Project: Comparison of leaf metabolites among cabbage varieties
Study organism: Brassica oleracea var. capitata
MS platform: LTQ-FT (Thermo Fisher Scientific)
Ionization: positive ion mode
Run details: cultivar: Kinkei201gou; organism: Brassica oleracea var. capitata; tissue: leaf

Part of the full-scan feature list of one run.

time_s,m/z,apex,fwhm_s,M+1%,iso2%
843,811.902,7.2e3,33,-,-
845,236.184,4.5e4,38,-,-
845,309.997,9.4e3,73,-,-
845,469.347,7.5e3,78,-,-
847,610.273,1.4e4,13,44,-
847,539.621,1.2e4,18,-,-
847,359.745,8.5e3,30,-,-
851,379.038,4.7e4,60,-,-
851,324.207,1.1e4,30,-,-
851,379.034,1.1e4,36,-,-
851,380.037,9.0e3,19,-,-
854,1147.756,2.0e4,108,44,-
854,381.035,1.9e4,28,-,-
854,320.133,1.6e4,9,-,-
854,382.029,1.4e4,13,-,-
854,224.185,1.3e4,18,-,-
854,269.809,6.6e3,23,-,-
856,551.351,2.6e4,110,-,-
856,819.414,7.8e3,21,-,-
856,811.440,6.9e3,19,-,-
858,811.400,1.5e4,32,-,-
858,469.339,7.6e3,76,-,-
860,607.264,8.4e3,69,-,-
860,612.289,6.8e3,55,-,-
862,1104.704,1.1e4,13,-,-
864,365.191,1.2e4,7,-,-
867,337.160,1.8e4,13,-,-
867,641.269,1.3e4,24,-,-
867,199.029,1.0e4,21,-,-
867,274.006,1.0e4,13,-,-
867,539.612,9.8e3,21,-,-
867,359.754,6.5e3,19,-,-
869,249.206,1.5e4,16,-,-
869,268.061,1.2e4,33,-,-
871,163.089,1.2e4,6,-,-
873,1123.677,3.8e4,99,-,-
873,377.032,9.1e3,115,-,-
875,380.236,1.6e4,11,-,-
875,382.029,1.5e4,29,-,-
877,223.455,8.5e3,29,-,-
877,146.063,7.3e3,9,-,-
880,1139.650,2.3e4,19,54,-
880,381.035,2.1e4,19,-,-
880,311.140,2.0e4,9,-,-
880,311.136,1.8e4,10,-,-
880,380.041,1.1e4,38,-,-
882,1266.772,4.4e4,8,-,-
882,266.228,7.8e3,18,-,-
884,610.273,1.5e4,35,-,-
886,630.141,4.9e4,11,-,-
886,339.055,2.5e4,7,-,-
886,810.453,7.2e3,109,-,-
889,266.232,3.3e4,14,-,-
889,482.074,7.7e3,8,-,-
891,812.418,1.1e4,56,-,-
894,249.206,1.5e4,22,-,-
894,198.185,1.1e4,13,-,-
894,274.006,7.3e3,36,-,-
896,429.132,4.7e4,9,-,-
898,819.415,7.6e3,43,-,-
898,269.812,7.0e3,13,-,-
900,224.185,1.5e4,26,-,-
900,309.997,1.1e4,35,-,-
900,319.140,9.8e3,8,-,-
900,610.305,6.4e3,103,-,-
902,469.339,6.5e3,73,-,-
904,308.000,1.1e4,32,-,-
904,579.269,7.6e3,18,-,-
907,382.029,1.6e4,20,-,-
907,811.902,9.0e3,59,-,-
909,551.351,2.5e4,64,-,-
909,541.281,1.9e4,42,-,-
909,220.117,1.2e4,9,-,-
909,199.029,9.0e3,22,-,-
911,198.185,9.0e3,15,-,-
911,626.278,7.2e3,29,-,-
913,612.208,1.9e4,62,23,-
913,495.113,1.2e4,10,-,-
915,354.076,2.4e4,13,-,-
915,354.070,1.7e4,8,-,-
917,611.277,8.5e3,22,-,-
919,610.295,1.2e4,36,-,-
919,324.207,9.3e3,39,-,-
922,382.029,1.4e4,17,-,-
922,1102.621,7.5e3,230,-,-
924,236.184,5.0e4,26,-,-
924,469.353,4.4e4,84,-,-
924,612.288,9.1e3,73,-,-
924,207.159,7.1e3,78,-,-
926,503.187,3.1e4,8,-,-
926,551.852,1.8e4,138,-,-
930,224.185,1.6e4,39,-,-
930,198.185,1.1e4,11,-,-
932,309.997,8.7e3,45,-,-
935,810.874,3.4e4,414,-,-
937,789.169,3.7e4,11,-,-
937,249.206,1.8e4,52,-,-
937,1104.703,9.7e3,26,-,-
937,1140.653,9.2e3,65,-,-
937,267.236,7.9e3,10,-,-
